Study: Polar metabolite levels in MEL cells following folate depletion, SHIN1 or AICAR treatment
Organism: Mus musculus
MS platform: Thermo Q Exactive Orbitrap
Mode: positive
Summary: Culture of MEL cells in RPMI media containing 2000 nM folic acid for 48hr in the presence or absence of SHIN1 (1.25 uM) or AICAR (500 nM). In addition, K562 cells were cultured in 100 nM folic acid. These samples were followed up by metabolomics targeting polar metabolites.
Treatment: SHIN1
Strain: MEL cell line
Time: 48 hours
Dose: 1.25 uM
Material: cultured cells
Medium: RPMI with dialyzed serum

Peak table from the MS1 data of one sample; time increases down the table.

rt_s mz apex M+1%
438 373.125 2.5e5 -
438 278.087 2.5e5 -
438 113.035 2.4e5 -
438 218.103 2.4e5 -
438 338.108 2.4e5 -
438 318.082 2.4e5 -
438 375.056 2.3e5 -
438 317.048 2.3e5 -
438 258.061 2.3e5 -
438 320.145 2.3e5 -
438 172.024 2.3e5 -
438 468.136 2.3e5 -
438 345.046 2.3e5 -
438 345.093 2.2e5 -
438 347.059 2.2e5 -
438 236.077 2.1e5 -
438 333.129 2.1e5 -
438 366.104 2.0e5 -
438 302.087 1.9e5 -
438 141.030 1.9e5 -
438 299.088 1.9e5 -
438 432.175 1.8e5 -
439 283.132 5.8e5 27
439 474.124 2.5e5 -
439 375.103 2.4e5 -
439 396.114 2.0e5 -
440 244.095 1.2e6 -
440 127.050 1.1e6 -
440 319.114 8.4e5 15
440 224.113 7.9e5 -
440 143.045 7.0e5 -
440 421.146 6.9e5 16
440 205.082 6.8e5 -
440 294.082 6.0e5 -
440 206.066 6.0e5 -
440 328.065 4.3e5 -
440 207.050 4.2e5 -
440 185.080 4.0e5 -
440 257.149 3.3e5 -
440 171.029 3.1e5 -
440 87.052 3.1e5 -
440 380.083 3.1e5 -
440 286.104 3.1e5 -
440 346.061 2.6e5 -
440 216.050 2.5e5 -
440 290.135 2.5e5 -
440 440.141 2.4e5 -
440 339.104 2.4e5 -
440 326.108 2.4e5 -
440 342.103 2.4e5 -
440 230.066 2.3e5 -
440 293.062 2.1e5 -
440 392.119 2.1e5 -
440 312.120 2.0e5 -
440 292.103 2.0e5 -
440 188.092 2.0e5 -
440 293.098 1.9e5 -
440 331.114 1.9e5 -
440 374.119 1.9e5 -
440 583.126 1.8e5 -
442 434.130 1.0e6 11
442 331.077 9.0e5 22
442 348.104 7.3e5 10
442 121.088 6.4e5 -
442 233.003 5.6e5 -
442 354.202 5.6e5 -
442 319.066 5.3e5 18
442 124.089 4.3e5 -
442 446.141 3.8e5 32
442 194.048 3.8e5 -
442 157.097 3.0e5 -
442 359.072 2.3e5 -
442 299.051 2.1e5 -
442 353.059 2.0e5 -
442 273.072 1.9e5 -
442 469.167 1.9e5 -
442 506.348 1.9e5 -
445 116.076 1.6e6 -
445 116.104 1.0e6 -
445 122.089 6.6e5 -
445 116.077 6.4e5 -
445 237.148 3.8e5 -
445 116.056 3.7e5 -
445 285.072 3.5e5 26
445 116.060 3.4e5 -
445 138.053 3.3e5 -
445 116.087 2.8e5 -
445 116.053 2.6e5 -
445 372.056 2.5e5 -
445 158.093 1.8e5 -
447 116.037 1.1e6 -
447 337.161 8.5e5 -
447 327.159 8.1e5 14
447 231.134 7.8e5 -
447 117.077 4.2e5 -
447 390.067 4.2e5 6
447 116.080 3.2e5 -
447 261.072 2.8e5 -
449 173.056 9.4e5 -
449 298.128 6.7e5 -
